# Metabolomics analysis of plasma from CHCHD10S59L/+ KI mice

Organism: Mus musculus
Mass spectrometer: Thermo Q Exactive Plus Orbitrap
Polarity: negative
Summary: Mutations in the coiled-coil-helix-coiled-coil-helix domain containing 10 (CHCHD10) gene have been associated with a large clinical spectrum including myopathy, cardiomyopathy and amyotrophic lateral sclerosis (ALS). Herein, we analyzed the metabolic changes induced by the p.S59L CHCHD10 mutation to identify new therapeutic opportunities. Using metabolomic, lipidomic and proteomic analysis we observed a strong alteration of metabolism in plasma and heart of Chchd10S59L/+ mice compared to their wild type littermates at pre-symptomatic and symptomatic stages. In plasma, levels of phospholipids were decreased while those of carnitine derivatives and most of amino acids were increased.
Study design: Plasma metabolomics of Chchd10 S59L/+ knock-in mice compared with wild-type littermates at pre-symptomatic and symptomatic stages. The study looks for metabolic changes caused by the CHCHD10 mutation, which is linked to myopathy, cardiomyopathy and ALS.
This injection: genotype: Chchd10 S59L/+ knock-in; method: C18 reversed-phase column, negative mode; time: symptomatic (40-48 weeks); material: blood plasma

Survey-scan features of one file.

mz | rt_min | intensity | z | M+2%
336.859 | 0.02 | 7.1e6 | 1 | 10
308.864 | 0.02 | 3.9e6 | 1 | 6
326.830 | 0.02 | 1.3e6 | 1 | 28
134.894 | 0.42 | 1.2e6 | - | -
116.927 | 0.52 | 4.3e7 | - | -
117.927 | 0.52 | 5.0e6 | 1 | -
118.926 | 0.52 | 1.3e6 | - | -
114.933 | 0.56 | 2.3e6 | - | -
235.926 | 0.59 | 1.0e7 | - | -
207.931 | 0.60 | 8.0e6 | 1 | -
261.851 | 0.60 | 3.8e6 | - | -
352.854 | 0.60 | 3.6e6 | 1 | -
118.926 | 0.62 | 1.2e6 | - | -
275.906 | 0.63 | 2.6e6 | 1 | 13
246.887 | 0.63 | 2.4e6 | - | -
291.884 | 0.63 | 2.1e6 | 1 | -
365.884 | 0.63 | 1.9e6 | 1 | -
421.842 | 0.65 | 1.5e6 | 1 | -
288.937 | 0.65 | 2.7e7 | 1 | 13
304.915 | 0.65 | 1.7e7 | 1 | 4
418.895 | 0.65 | 8.8e6 | 1 | 16
402.917 | 0.65 | 6.3e6 | 1 | 27
146.960 | 0.65 | 4.7e6 | 1 | -
434.872 | 0.65 | 4.7e6 | 1 | 9
548.853 | 0.65 | 2.9e6 | 1 | 20
130.983 | 0.65 | 2.9e6 | - | -
532.875 | 0.65 | 2.1e6 | 1 | 31
405.865 | 0.65 | 2.0e6 | 1 | 13
564.831 | 0.65 | 1.4e6 | 1 | 15
535.823 | 0.65 | 1.1e6 | 1 | 16
272.960 | 0.66 | 1.4e7 | 1 | 25
225.897 | 0.66 | 1.1e6 | - | -
174.955 | 0.66 | 4.0e7 | 1 | 1
486.883 | 0.66 | 2.6e6 | 1 | 18
502.860 | 0.66 | 1.5e6 | 1 | -
470.905 | 0.66 | 1.5e6 | 1 | 25
616.840 | 0.66 | 1.1e6 | - | -
115.920 | 0.67 | 3.2e7 | - | -
158.978 | 0.67 | 1.8e7 | 1 | 14
132.922 | 0.67 | 6.0e6 | - | -
356.924 | 0.67 | 4.3e6 | 1 | 13
116.920 | 0.67 | 3.8e6 | 1 | -
440.889 | 0.67 | 3.5e6 | 1 | 5
372.902 | 0.67 | 3.4e6 | 1 | -
424.912 | 0.67 | 3.4e6 | 1 | 16
144.923 | 0.67 | 3.2e6 | - | -
99.925 | 0.67 | 2.9e6 | - | -
159.978 | 0.67 | 2.3e6 | 1 | 4
554.870 | 0.67 | 1.8e6 | 1 | -
113.925 | 0.67 | 1.5e6 | - | -
408.934 | 0.67 | 1.5e6 | 1 | 26
570.847 | 0.67 | 1.4e6 | 1 | -
622.857 | 0.67 | 1.2e6 | - | -
508.876 | 0.67 | 2.3e6 | 1 | 7
576.863 | 0.67 | 1.8e6 | 1 | 11
492.899 | 0.67 | 1.8e6 | 1 | 18
560.887 | 0.67 | 1.4e6 | 1 | 18
226.966 | 0.68 | 1.1e7 | 1 | 13
242.944 | 0.68 | 1.0e7 | 1 | 2
294.954 | 0.68 | 7.6e6 | 1 | 13
310.932 | 0.68 | 6.1e6 | 1 | 2
644.851 | 0.68 | 1.3e6 | 1 | -
362.941 | 0.68 | 1.0e7 | 1 | 13
378.918 | 0.68 | 7.9e6 | 1 | 2
446.906 | 0.68 | 4.1e6 | 1 | 5
514.893 | 0.68 | 3.5e6 | 1 | -
430.929 | 0.68 | 2.1e6 | 1 | 13
498.917 | 0.68 | 1.1e6 | 1 | 16
582.880 | 0.69 | 2.3e6 | 1 | 9
650.868 | 0.69 | 1.6e6 | 1 | -
718.855 | 0.69 | 1.1e6 | - | -
734.830 | 0.69 | 1.4e6 | 1 | -
530.868 | 0.70 | 2.6e6 | 1 | 12
394.893 | 0.70 | 2.6e6 | - | -
598.855 | 0.70 | 2.4e6 | - | -
666.843 | 0.70 | 1.8e6 | 1 | 16
462.880 | 0.71 | 2.3e6 | - | -
682.817 | 0.71 | 1.2e6 | - | -
750.804 | 0.71 | 1.2e6 | 1 | -
614.829 | 0.71 | 1.3e6 | 1 | 24
546.842 | 0.71 | 1.2e6 | - | -
656.886 | 0.72 | 1.4e6 | - | -
808.835 | 0.73 | 1.3e6 | 1 | -
588.899 | 0.75 | 3.9e6 | - | -
824.810 | 0.75 | 2.6e6 | 1 | 18
740.848 | 0.75 | 2.5e6 | - | -
520.911 | 0.75 | 6.6e6 | 1 | 5
704.808 | 0.75 | 5.4e6 | 1 | 24
638.819 | 0.75 | 1.6e6 | 1 | -
570.831 | 0.75 | 1.6e6 | 1 | -
832.797 | 0.75 | 1.1e6 | 1 | -
248.961 | 0.76 | 6.2e7 | 1 | 2
316.948 | 0.76 | 4.1e7 | 1 | -
180.972 | 0.76 | 2.9e7 | - | -
468.897 | 0.76 | 2.1e7 | 1 | 7
384.936 | 0.76 | 2.0e7 | 1 | 3
552.859 | 0.76 | 1.4e7 | 1 | 15
620.846 | 0.76 | 1.2e7 | 1 | -
604.873 | 0.76 | 1.0e7 | 1 | 10
756.822 | 0.76 | 5.1e6 | 1 | 17
